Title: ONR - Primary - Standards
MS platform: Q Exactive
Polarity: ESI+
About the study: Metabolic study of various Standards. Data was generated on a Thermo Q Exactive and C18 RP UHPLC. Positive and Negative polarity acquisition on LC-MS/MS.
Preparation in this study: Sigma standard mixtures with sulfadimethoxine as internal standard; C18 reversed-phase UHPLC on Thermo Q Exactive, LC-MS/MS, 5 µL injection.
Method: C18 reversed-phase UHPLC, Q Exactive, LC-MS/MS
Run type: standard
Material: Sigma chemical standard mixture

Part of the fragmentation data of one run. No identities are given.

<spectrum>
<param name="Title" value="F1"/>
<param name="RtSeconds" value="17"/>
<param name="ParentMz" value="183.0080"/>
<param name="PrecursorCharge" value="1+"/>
<m_z>56.9653 72.9375 90.9479 97.9914 113.9639 116.0021 118.9675 131.9743 134.0127 141.0510 141.9589 141.9819 159.0134 159.9695 159.9920 160.0285 178.0027 178.0388</m_z>
<intensity>5 19 10 26 36 75 16 13 43 11 10 20 28 10 100 11 58 7</intensity>
</spectrum>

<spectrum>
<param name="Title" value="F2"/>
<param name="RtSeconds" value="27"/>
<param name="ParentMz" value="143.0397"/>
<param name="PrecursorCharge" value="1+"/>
<m_z>60.9869 78.9972 84.9599 97.0077 102.0131 102.9703 118.9674 119.9515 120.0237 120.9811 121.0274 143.0397</m_z>
<intensity>2 6 35 25 8 6 2 1 100 1 1 2</intensity>
</spectrum>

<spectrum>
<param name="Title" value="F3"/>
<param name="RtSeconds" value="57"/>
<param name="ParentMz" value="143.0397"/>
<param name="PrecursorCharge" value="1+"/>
<m_z>55.0548 60.9869 72.9376 78.9973 84.9599 97.0078 97.0649 102.0131 102.9703 119.9509 120.0237 120.9811 121.0272 143.0398</m_z>
<intensity>1 4 2 6 43 25 1 8 5 1 100 2 1 2</intensity>
</spectrum>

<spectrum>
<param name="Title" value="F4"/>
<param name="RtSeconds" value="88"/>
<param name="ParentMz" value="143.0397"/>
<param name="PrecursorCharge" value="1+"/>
<m_z>60.9581 60.9870 78.9973 84.9598 97.0077 102.0131 102.9703 120.0237 120.9809 143.0399</m_z>
<intensity>1 3 7 38 25 7 7 100 1 2</intensity>
</spectrum>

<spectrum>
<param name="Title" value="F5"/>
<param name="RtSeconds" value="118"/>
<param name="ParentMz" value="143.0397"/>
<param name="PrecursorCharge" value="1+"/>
<m_z>60.9580 60.9869 78.9973 79.0182 84.9599 97.0078 102.0131 102.9705 120.0237 120.9810 121.0273 143.0398</m_z>
<intensity>1 3 6 1 30 22 9 5 100 1 1 2</intensity>
</spectrum>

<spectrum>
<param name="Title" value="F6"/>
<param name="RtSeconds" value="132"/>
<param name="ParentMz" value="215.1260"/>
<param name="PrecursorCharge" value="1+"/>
<m_z>66.0560 67.0093 74.0970 83.0703 84.9602 89.8843 124.0266 133.9276 151.9388 157.0270 178.8974 215.1259</m_z>
<intensity>4 4 5 4 5 4 4 8 18 21 4 100</intensity>
</spectrum>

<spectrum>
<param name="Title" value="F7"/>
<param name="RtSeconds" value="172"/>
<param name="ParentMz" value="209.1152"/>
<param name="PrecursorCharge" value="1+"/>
<m_z>56.0399 70.9387 71.0194 84.9599 85.9633 97.1038 102.9702 105.0592 125.9861 143.9967 149.0601 186.9654 209.1151</m_z>
<intensity>3 3 3 100 7 4 16 3 6 16 7 14 48</intensity>
</spectrum>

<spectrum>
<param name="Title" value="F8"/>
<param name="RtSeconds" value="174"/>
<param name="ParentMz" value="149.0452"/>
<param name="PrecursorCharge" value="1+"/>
<m_z>52.9186 71.9297 73.0473 89.9399 90.9032 91.0574 93.0369 93.0698 97.0077 107.9505 121.0290 122.0192 125.9608 130.0288 130.9669 149.0449</m_z>
<intensity>8 12 12 16 8 14 16 8 11 42 16 16 35 11 54 100</intensity>
</spectrum>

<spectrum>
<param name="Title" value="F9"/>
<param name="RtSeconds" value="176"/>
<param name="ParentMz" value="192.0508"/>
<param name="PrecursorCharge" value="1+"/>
<m_z>133.0647 149.0450 150.0452 151.0242 151.0420 152.0237 153.0214 167.0556 168.0559 168.9845 169.0348 169.0522 170.0347 171.0313</m_z>
<intensity>1 3 9 25 9 4 3 6 26 2 100 26 16 10</intensity>
</spectrum>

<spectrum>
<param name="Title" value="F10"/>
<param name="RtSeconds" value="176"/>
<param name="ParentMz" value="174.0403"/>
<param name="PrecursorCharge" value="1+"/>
<m_z>53.0582 63.9884 70.0017 113.9641 122.0193 132.0036 132.0809 149.9406 150.0145 151.0246 151.9377 168.9848 169.0350</m_z>
<intensity>5 6 5 8 40 7 27 11 66 33 8 8 100</intensity>
</spectrum>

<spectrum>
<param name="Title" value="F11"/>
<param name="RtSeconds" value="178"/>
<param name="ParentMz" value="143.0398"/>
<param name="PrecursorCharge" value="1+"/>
<m_z>60.9582 60.9870 70.0129 78.9973 79.0181 84.9599 88.0233 97.0078 102.0132 102.9705 120.0238 121.0273 143.0398</m_z>
<intensity>4 2 1 6 7 14 3 22 8 2 100 1 2</intensity>
</spectrum>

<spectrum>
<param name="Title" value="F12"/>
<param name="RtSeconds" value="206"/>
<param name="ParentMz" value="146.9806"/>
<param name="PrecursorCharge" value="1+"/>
<m_z>64.9276 64.9552 78.9976 97.0076 102.9892 104.9078 105.9539 111.9945 119.0857 122.0192 123.0150 123.0228 123.9646 124.0150 128.9507 130.0076 130.0287 142.0261</m_z>
<intensity>21 5 4 15 3 5 4 3 3 17 3 16 100 68 5 3 17 3</intensity>
</spectrum>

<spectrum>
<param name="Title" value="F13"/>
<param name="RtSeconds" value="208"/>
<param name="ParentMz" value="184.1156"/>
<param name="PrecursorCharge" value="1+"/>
<m_z>60.9582 61.0109 75.0268 79.0214 81.0702 84.9600 93.0369 95.0160 101.9503 101.9847 102.9707 118.9680 119.9953 120.9651 125.9865 143.9975 161.0996 162.0081</m_z>
<intensity>34 7 6 11 24 100 14 23 7 15 15 13 5 5 6 15 33 13</intensity>
</spectrum>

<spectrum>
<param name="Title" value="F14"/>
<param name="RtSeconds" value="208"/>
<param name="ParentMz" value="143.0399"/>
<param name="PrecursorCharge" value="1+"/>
<m_z>60.9582 60.9869 70.0130 78.9973 79.0182 84.9600 88.0233 97.0078 102.0131 102.9703 118.9675 120.0238 121.0272 143.0397</m_z>
<intensity>6 3 2 6 6 12 3 24 8 2 1 100 1 2</intensity>
</spectrum>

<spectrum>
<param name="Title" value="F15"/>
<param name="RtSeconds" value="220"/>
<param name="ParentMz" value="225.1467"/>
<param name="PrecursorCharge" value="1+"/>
<m_z>84.9601 101.9503 115.8362 119.9606 143.9969 160.9879 162.0082 225.1465</m_z>
<intensity>12 22 5 6 19 19 34 100</intensity>
</spectrum>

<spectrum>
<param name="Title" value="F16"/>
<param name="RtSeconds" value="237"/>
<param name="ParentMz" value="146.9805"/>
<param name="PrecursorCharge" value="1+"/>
<m_z>64.9277 64.9554 97.0081 102.9897 105.0647 105.9545 105.9628 119.0860 122.0190 123.0231 123.9644 124.0151 130.0292 135.8449 142.0258</m_z>
<intensity>21 7 7 2 2 10 2 2 19 3 100 61 3 2 3</intensity>
</spectrum>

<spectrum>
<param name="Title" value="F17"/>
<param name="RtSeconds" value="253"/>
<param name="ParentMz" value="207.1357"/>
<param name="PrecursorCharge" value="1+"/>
<m_z>84.9599 102.9704 120.9810 125.9864 143.9969 149.0598 162.0082 207.1363</m_z>
<intensity>100 14 3 16 26 1 2 3</intensity>
</spectrum>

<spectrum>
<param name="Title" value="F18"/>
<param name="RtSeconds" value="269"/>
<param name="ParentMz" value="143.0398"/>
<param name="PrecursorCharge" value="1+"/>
<m_z>56.9652 60.9582 60.9869 70.0130 78.9973 79.0181 84.9599 88.0233 97.0077 102.0131 102.9704 120.0237 143.0397</m_z>
<intensity>2 10 2 5 7 26 12 10 24 8 2 100 2</intensity>
</spectrum>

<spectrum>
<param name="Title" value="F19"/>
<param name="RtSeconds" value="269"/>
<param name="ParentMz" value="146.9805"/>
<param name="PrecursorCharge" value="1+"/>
<m_z>51.9255 64.9277 64.9549 72.9216 91.9073 97.0077 102.9895 104.9080 105.9537 119.0858 122.0194 123.0225 123.9646 124.0151 130.0288 142.0255 146.9807</m_z>
<intensity>1 17 2 1 1 6 2 2 9 2 12 8 100 43 6 5 3</intensity>
</spectrum>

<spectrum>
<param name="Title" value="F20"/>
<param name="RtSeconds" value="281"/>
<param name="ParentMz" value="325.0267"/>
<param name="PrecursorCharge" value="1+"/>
<m_z>56.9654 76.9570 297.0313 299.0129 305.0267 315.0414</m_z>
<intensity>10 5 100 10 8 24</intensity>
</spectrum>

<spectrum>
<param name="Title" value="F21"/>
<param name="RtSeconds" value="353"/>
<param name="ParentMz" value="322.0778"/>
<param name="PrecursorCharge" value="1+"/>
<m_z>73.0471 91.0574 266.9980 281.0508 282.0522 283.0303 284.0315 299.0615 300.0622</m_z>
<intensity>2 2 4 11 1 14 3 100 14</intensity>
</spectrum>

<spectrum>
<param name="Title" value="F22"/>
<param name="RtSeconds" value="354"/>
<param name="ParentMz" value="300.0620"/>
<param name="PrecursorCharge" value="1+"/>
<m_z>91.0572 100.0756 109.1009 281.0514 282.2791 283.0305 284.0302 300.0620</m_z>
<intensity>4 14 4 19 100 20 7 80</intensity>
</spectrum>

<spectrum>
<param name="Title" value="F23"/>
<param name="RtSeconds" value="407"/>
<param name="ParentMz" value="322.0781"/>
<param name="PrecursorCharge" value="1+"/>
<m_z>91.0572 122.0335 266.9988 281.0502 282.0528 283.0305 284.0320 299.0616 300.0607 309.9228</m_z>
<intensity>1 1 2 12 1 10 2 100 15 1</intensity>
</spectrum>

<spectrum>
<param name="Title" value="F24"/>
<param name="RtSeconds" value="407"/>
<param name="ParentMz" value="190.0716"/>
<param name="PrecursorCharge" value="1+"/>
<m_z>121.0286 149.0235 149.0447 150.0271 151.0238 167.0556 169.0347</m_z>
<intensity>5 100 10 4 3 28 11</intensity>
</spectrum>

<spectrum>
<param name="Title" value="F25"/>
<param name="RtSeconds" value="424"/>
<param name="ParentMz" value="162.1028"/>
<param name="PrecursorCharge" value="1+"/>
<m_z>93.9963 95.8598 105.0333 111.9695 121.0758 121.9580 140.0299 162.1026</m_z>
<intensity>4 4 21 5 5 20 7 100</intensity>
</spectrum>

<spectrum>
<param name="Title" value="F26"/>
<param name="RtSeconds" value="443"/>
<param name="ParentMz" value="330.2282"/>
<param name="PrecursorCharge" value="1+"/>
<m_z>153.0036 155.0192 171.0141 172.0137 219.1595 221.1029 223.1176 239.1128 240.1149 307.2113</m_z>
<intensity>21 19 100 4 2 4 11 27 2 15</intensity>
</spectrum>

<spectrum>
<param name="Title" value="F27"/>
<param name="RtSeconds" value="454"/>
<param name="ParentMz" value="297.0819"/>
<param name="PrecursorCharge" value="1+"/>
<m_z>57.0702 84.9599 108.1329 125.9989 132.0284 232.9285 250.9375 256.2648 281.0506 283.0305 285.0176</m_z>
<intensity>12 16 14 15 15 73 20 22 34 100 16</intensity>
</spectrum>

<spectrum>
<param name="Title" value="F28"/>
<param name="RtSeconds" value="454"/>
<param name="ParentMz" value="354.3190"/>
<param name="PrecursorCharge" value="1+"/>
<m_z>61.0110 71.0860 73.0471 75.0263 77.0056 79.0212 91.0575 93.0367 95.0160 107.0526 117.0731 131.0888 190.1306 231.2092 285.0099 308.8984 313.2924 331.3024</m_z>
<intensity>34 10 42 14 24 33 100 45 58 6 45 25 7 6 64 7 24 24</intensity>
</spectrum>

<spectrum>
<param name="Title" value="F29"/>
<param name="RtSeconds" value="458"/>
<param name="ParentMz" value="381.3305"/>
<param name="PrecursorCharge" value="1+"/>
<m_z>78.9520 129.0474 145.0427 310.9768 381.3295</m_z>
<intensity>4 18 28 5 100</intensity>
</spectrum>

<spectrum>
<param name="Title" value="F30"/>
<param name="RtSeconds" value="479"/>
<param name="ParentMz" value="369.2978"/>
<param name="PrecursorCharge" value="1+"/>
<m_z>82.0074 369.2983</m_z>
<intensity>6 100</intensity>
</spectrum>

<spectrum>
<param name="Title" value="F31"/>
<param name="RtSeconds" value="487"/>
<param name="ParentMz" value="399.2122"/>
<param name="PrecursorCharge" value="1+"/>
<m_z>54.0359 55.0515 57.0704 186.8221 199.0729 225.2736 311.2927 399.2115</m_z>
<intensity>5 6 55 6 9 7 9 100</intensity>
</spectrum>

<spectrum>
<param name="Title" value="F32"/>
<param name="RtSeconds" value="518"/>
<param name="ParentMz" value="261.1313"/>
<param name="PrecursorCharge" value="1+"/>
<m_z>63.0382 202.0986 212.2323 261.1319</m_z>
<intensity>4 5 4 100</intensity>
</spectrum>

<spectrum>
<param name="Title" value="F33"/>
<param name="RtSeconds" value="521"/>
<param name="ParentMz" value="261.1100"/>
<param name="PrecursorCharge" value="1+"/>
<m_z>57.0705 58.0657 65.9633 165.8171 261.1089</m_z>
<intensity>15 19 14 16 100</intensity>
</spectrum>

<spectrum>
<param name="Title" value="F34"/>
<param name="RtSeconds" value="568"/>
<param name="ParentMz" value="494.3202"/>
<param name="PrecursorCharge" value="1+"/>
<m_z>57.0704 72.8892 92.9165 107.1288 136.0985 161.1907 253.0433 309.1052 365.1685 366.1732 421.2325</m_z>
<intensity>27 3 4 4 5 4 81 52 100 5 31</intensity>
</spectrum>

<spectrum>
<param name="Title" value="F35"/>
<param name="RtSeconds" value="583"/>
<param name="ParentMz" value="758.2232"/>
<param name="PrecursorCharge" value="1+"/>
<m_z>66.0426 66.0647 73.0471 91.0576 149.0454 167.0555 173.8805 225.0425 239.0964 281.0529 299.0617 300.0630 344.9781 355.0695 359.0286 371.3243</m_z>
<intensity>6 7 30 65 14 47 7 17 16 12 100 8 11 10 33 7</intensity>
</spectrum>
